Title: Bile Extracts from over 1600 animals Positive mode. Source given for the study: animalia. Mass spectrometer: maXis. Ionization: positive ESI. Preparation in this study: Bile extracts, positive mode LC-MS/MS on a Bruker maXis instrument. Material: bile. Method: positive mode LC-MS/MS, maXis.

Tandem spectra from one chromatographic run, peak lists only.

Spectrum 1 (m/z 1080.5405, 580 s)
strong (>30%): 226.950 782.569 808.580 809.585 810.591
medium (5-30%): 146.984 184.076 625.528 723.497 749.512 751.529 782.502 783.538 808.426 809.463 811.587 811.628 812.592

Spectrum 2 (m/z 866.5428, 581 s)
strong (>30%): 146.981 625.523 749.495 808.582 810.596
medium (5-30%): 184.078 216.933 603.542 605.553 626.524 627.535 749.439 750.482 750.523 751.526 752.539 809.586 811.597

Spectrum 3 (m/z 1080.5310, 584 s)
strong (>30%): 146.980 782.567 808.585 809.578 810.594 811.598
medium (5-30%): 226.941 294.930 625.502 627.512 628.505 749.522 750.515 751.521 783.565 810.489 813.611 876.598

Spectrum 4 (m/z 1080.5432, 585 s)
strong (>30%): 749.515 808.584 809.586 810.592 811.597
medium (5-30%): 146.980 599.500 625.526 627.522 723.490 750.509 751.505 782.560 783.582 808.470 810.424 812.585 878.600

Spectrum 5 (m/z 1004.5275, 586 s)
strong (>30%): 146.980 808.581 809.586 810.600
medium (5-30%): 605.556 625.516 627.535 749.493 750.448 750.513 751.526 752.527 782.551 783.574 810.414 811.613 812.619 868.572

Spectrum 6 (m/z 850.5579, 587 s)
strong (>30%): 146.982 599.497 723.495 782.566 783.578
medium (5-30%): 184.070 467.257 577.521 578.528 597.459 599.415 600.503 724.497 725.502 781.551 782.424 784.578
weak (<5%): 577.450

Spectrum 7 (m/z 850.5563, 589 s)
strong (>30%): 146.982 599.499 723.497 782.565 783.571
medium (5-30%): 164.993 184.074 577.513 578.517 600.446 600.498 724.434 724.484 725.485 780.567 782.453 784.545 784.593

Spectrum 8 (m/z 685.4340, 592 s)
strong (>30%): 685.434

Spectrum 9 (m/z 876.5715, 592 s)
strong (>30%): 146.982 213.146 625.514 749.514 751.528 808.584 809.588 810.602
medium (5-30%): 603.532 605.536 626.515 627.527 628.536 685.436 749.458 750.514 752.528 811.606

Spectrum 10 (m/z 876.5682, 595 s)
strong (>30%): 146.982 213.143 625.518 749.511 751.519 808.578 809.585 810.601
medium (5-30%): 215.125 603.529 605.550 626.519 627.531 628.535 750.453 750.513 752.514 811.599

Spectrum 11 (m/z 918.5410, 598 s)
strong (>30%): 146.981 599.491 723.489 782.563 783.559
medium (5-30%): 216.919 218.908 226.938 257.147 577.512 599.327 599.403 600.489 724.401 724.482 724.510 783.375 784.568

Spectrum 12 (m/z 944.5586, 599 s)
strong (>30%): 808.582 809.587 810.604
medium (5-30%): 749.518 750.523 751.527 810.480 811.591 812.603 876.574
weak (<5%): 146.984 627.539 750.480 752.522 783.560 809.431 810.396 878.588

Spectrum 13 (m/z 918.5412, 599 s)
strong (>30%): 146.983 599.499 723.497 782.575 783.576
medium (5-30%): 164.992 226.953 577.446 577.504 600.485 721.452 724.501 725.519 781.554 782.442 784.576 785.587 808.578

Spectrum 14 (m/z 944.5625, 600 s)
strong (>30%): 146.982 625.521 626.526 749.505 751.523 808.583 809.588 810.595
medium (5-30%): 184.077 603.536 604.523 627.524 628.532 750.469 750.514 811.495 811.607 812.610

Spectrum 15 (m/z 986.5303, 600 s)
strong (>30%): 782.575 783.569
medium (5-30%): 146.980 226.949 577.496 599.497 600.495 723.417 723.488 724.496 725.418 749.488 751.515 781.556 782.416 784.563 808.587 810.600

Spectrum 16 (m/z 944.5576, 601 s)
strong (>30%): 146.982 625.511 749.505 751.525 808.579 809.589 810.589 811.598
medium (5-30%): 164.989 603.536 604.538 605.547 626.517 627.524 628.537 750.504 808.449 809.502

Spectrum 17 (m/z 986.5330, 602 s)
strong (>30%): 146.980 782.567 783.576
medium (5-30%): 226.951 577.516 599.507 600.497 721.479 723.480 724.493 780.567 782.463 784.476 784.565 808.573 809.587 810.596 850.519

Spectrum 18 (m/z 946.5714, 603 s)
strong (>30%): 146.981 625.507 627.533 749.511 751.522 808.582 809.580 810.594 811.606
medium (5-30%): 164.993 603.531 605.550 626.516 628.539 750.508 752.513 808.436 812.596

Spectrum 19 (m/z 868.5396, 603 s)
strong (>30%): 146.981 808.581 810.606
medium (5-30%): 147.982 226.956 605.507 605.542 625.489 625.517 626.520 627.527 628.540 749.503 750.517 751.513 752.504 809.569 810.527

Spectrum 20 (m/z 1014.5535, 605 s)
strong (>30%): 146.978 625.516 749.512 751.529 808.581 809.585 810.592 811.597
medium (5-30%): 626.516 627.532 628.539 749.418 750.500 752.519 782.578 783.559 810.498 812.583

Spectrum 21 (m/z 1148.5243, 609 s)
strong (>30%): 808.587 809.571 810.596
medium (5-30%): 146.983 184.065 226.951 749.515 750.476 751.510 782.586 808.492 809.522 810.487 811.604 876.524 876.573 877.590 878.567

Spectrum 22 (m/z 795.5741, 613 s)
strong (>30%): 146.980 184.074
medium (5-30%): 164.009 164.994 185.072 542.490 599.507 600.502 613.510 723.490 735.501 737.494 749.509 751.519 782.502 782.569 783.571 786.574

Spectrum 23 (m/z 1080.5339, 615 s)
strong (>30%): 808.584 809.595 810.594 811.599
medium (5-30%): 146.987 226.950 625.512 627.553 749.508 750.509 751.536 752.526 782.563 809.404 810.486 812.600 858.605 876.568

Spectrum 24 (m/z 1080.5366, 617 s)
strong (>30%): 808.589 809.591 810.602 811.612
medium (5-30%): 146.982 226.951 625.509 749.494 750.455 750.522 751.528 782.556 808.501 809.440 810.451 810.490 811.549 812.596

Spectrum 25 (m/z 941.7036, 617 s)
strong (>30%): 146.982 749.511 808.586 809.587 941.710
medium (5-30%): 226.949 335.213 603.538 625.519 626.521 628.540 749.435 750.497 751.511 782.551 810.568 810.628 811.568

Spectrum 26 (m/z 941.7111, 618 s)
strong (>30%): 146.980 625.517 749.515 808.582 809.584 810.594 941.709
medium (5-30%): 226.945 335.210 603.530 626.529 627.539 629.470 750.514 751.446 751.507 808.466 811.610

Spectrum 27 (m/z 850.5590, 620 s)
strong (>30%): 146.981 577.519 599.505 723.499 782.574 783.572
medium (5-30%): 164.995 467.242 578.493 600.507 601.523 721.490 723.356 724.505 780.545 782.449 783.438 784.584

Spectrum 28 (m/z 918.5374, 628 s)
strong (>30%): 146.982 577.520 723.491 724.498 782.565 783.570
medium (5-30%): 146.953 158.965 226.943 467.254 599.493 600.512 721.467 724.440 780.504 782.421 784.567 855.729

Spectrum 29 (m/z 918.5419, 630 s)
strong (>30%): 146.982 599.498 723.497 782.573 783.564
medium (5-30%): 226.926 226.954 270.978 309.276 577.515 600.496 722.481 723.420 724.482 780.548 784.572 790.480 810.590

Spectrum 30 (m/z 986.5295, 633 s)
strong (>30%): 146.981 723.481 782.566 783.578
medium (5-30%): 146.953 226.951 577.518 599.500 721.468 724.482 724.521 749.512 780.484 781.541 782.358 783.471 784.561 808.588

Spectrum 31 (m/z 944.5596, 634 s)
strong (>30%): 146.981 749.502 751.522 808.578 809.582 810.595
medium (5-30%): 603.531 605.544 625.449 625.511 626.521 627.534 628.543 750.500 752.534 808.433 811.485 811.609

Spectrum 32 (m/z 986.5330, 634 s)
strong (>30%): 146.981 782.567 783.560
medium (5-30%): 158.967 226.949 359.130 599.345 599.471 600.502 723.492 724.491 725.486 780.551 781.568 782.426 782.476 783.488 851.577

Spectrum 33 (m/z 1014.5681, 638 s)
strong (>30%): 146.980 808.589 809.592 810.605
medium (5-30%): 226.950 625.503 626.519 627.511 749.510 750.504 751.527 752.519 808.422 809.495 810.469 811.602 876.530 881.766

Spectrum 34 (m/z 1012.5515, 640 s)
strong (>30%): 808.579 809.585 810.594
medium (5-30%): 146.981 158.964 226.953 625.467 625.516 626.526 627.527 749.479 749.522 750.493 751.523 752.496 809.437 811.577 876.501

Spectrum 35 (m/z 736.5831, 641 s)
strong (>30%): 668.592 669.590
medium (5-30%): 158.969 184.071 669.437 670.556 670.610 673.499 733.550
weak (<5%): 117.092 117.953 161.134 214.009 500.362 736.591

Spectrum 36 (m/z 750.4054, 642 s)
strong (>30%): 709.377 710.386 711.375
medium (5-30%): 146.979 184.073 226.951 351.211 616.492 616.561 617.527 686.638 709.265 710.307 712.317 712.398 750.408
weak (<5%): 687.550 747.581

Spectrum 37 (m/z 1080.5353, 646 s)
strong (>30%): 808.576 809.582 810.600 811.604
medium (5-30%): 146.977 226.947 227.951 603.535 625.497 749.480 752.523 783.565 809.470 810.476 811.519 812.628 876.576 877.612

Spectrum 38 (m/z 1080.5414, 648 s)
strong (>30%): 749.518 808.583 809.588 810.601
medium (5-30%): 146.979 226.957 625.527 627.528 628.545 750.475 751.516 751.548 782.562 808.433 809.503 811.527 811.612 812.615

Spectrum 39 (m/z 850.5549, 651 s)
strong (>30%): 146.981 599.490 723.493 782.562 783.573
medium (5-30%): 164.991 184.072 577.480 577.516 578.529 600.507 721.478 723.430 724.495 725.492 780.482 782.405 784.566

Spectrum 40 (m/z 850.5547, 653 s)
strong (>30%): 146.982 599.500 723.491 782.570 783.573
medium (5-30%): 164.994 577.519 578.528 597.488 600.507 601.492 724.444 724.503 725.515 780.544 781.553 782.458 784.584

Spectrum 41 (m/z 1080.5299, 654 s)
strong (>30%): 808.578 809.584 810.593 811.609 1078.257
medium (5-30%): 146.981 226.956 625.511 749.510 750.521 751.536 782.571 808.425 810.514 811.514 812.601 876.554 1077.243

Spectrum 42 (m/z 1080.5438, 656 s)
strong (>30%): 808.586 809.585 810.591
medium (5-30%): 146.980 226.939 625.485 625.516 627.532 749.451 749.515 750.511 751.526 810.477 811.533 811.609 812.595 1077.229 1078.264

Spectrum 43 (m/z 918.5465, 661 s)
strong (>30%): 146.982 723.497 782.571 783.575
medium (5-30%): 147.984 164.997 577.526 578.500 597.507 599.479 600.495 724.435 724.503 780.547 783.522 784.580 785.595 850.647

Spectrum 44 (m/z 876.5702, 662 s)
strong (>30%): 146.981 625.514 749.510 808.579 809.592 810.597
medium (5-30%): 164.992 603.531 604.534 605.543 626.520 627.528 628.533 750.515 751.530 752.531 811.607
weak (<5%): 810.433

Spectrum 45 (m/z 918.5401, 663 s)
strong (>30%): 146.981 599.501 723.490 782.562 783.571
medium (5-30%): 158.966 577.488 577.526 578.521 599.384 600.495 600.527 724.494 725.498 780.523 784.532 784.578 850.674

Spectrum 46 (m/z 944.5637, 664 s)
strong (>30%): 146.981 625.517 749.508 751.525 808.586 809.589 810.596
medium (5-30%): 226.954 603.539 605.538 626.518 627.527 628.529 750.494 752.511 808.481 810.452 811.608

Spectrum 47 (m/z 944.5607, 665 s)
strong (>30%): 146.982 625.515 749.517 751.533 808.582 809.590 810.597 811.592
medium (5-30%): 164.990 603.534 605.552 626.518 627.527 628.536 749.421 750.511 752.530 812.594

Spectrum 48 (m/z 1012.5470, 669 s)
strong (>30%): 808.587 809.593 810.602
medium (5-30%): 146.979 226.949 603.532 605.539 625.516 626.508 627.536 749.511 750.521 751.536 752.519 753.555 806.573 808.425 811.591

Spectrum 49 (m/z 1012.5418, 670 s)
strong (>30%): 146.984 749.507 751.521 808.586 809.564 809.602 810.598 811.606
medium (5-30%): 158.966 603.554 625.508 626.534 627.471 627.517 627.567 749.412 750.514 752.542

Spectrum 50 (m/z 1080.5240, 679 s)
strong (>30%): 808.575 809.576 810.580
medium (5-30%): 146.983 158.960 226.953 625.465 625.527 627.530 749.502 750.506 751.525 782.569 808.415 809.493 811.599 812.611 876.571

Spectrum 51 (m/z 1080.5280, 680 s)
strong (>30%): 808.578 809.575 810.590 811.588
medium (5-30%): 226.952 625.515 749.508 750.510 751.519 782.577 783.567 808.442 809.456 810.318 811.506 812.626 876.564 878.568

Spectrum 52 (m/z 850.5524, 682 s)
strong (>30%): 146.983 599.499 723.486 782.564 783.575
medium (5-30%): 467.256 577.517 578.515 597.483 600.494 724.483 780.550 784.523 784.569
weak (<5%): 725.495 781.571 782.367 785.564

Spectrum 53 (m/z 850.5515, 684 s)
strong (>30%): 146.980 599.496 723.493 782.569 783.573
medium (5-30%): 164.992 226.954 577.494 578.495 600.506 723.405 724.498 725.505 780.519 784.564 808.595
weak (<5%): 467.246 598.494

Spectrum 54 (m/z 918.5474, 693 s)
strong (>30%): 146.979 226.950 723.498 782.559 783.564
medium (5-30%): 158.966 577.477 577.518 578.505 599.505 600.512 601.499 723.401 724.503 725.509 783.476 784.564 915.208

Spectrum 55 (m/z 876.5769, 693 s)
strong (>30%): 146.982 625.515 749.516 751.534 808.586 809.593 810.592
medium (5-30%): 158.965 226.952 603.532 604.538 605.557 626.528 627.536 628.532 750.515 752.540 811.606

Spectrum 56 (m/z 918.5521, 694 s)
strong (>30%): 146.984 226.952 599.500 723.500 782.572 783.585
medium (5-30%): 158.968 227.956 577.525 578.536 599.442 600.520 601.514 644.602 645.589 724.505 781.543 784.571

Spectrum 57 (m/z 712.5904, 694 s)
strong (>30%): 644.595 645.604
medium (5-30%): 646.611
weak (<5%): 493.224 652.813

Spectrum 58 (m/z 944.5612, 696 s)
strong (>30%): 146.983 625.518 749.513 808.575 809.595 810.595
medium (5-30%): 226.951 603.528 626.519 627.525 628.477 628.545 750.508 751.529 752.531 808.470 809.491 811.601

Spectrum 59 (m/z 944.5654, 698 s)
strong (>30%): 146.983 625.509 749.508 751.523 808.585 809.583 810.596
medium (5-30%): 226.949 603.530 605.546 625.411 626.522 627.529 750.507 752.528 808.471 809.511 811.588

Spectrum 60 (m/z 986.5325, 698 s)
strong (>30%): 226.950 723.483 782.567 783.571
medium (5-30%): 146.981 164.998 226.893 599.477 599.508 644.619 724.504 780.554 783.455 783.529 784.519 784.581 808.576 850.501
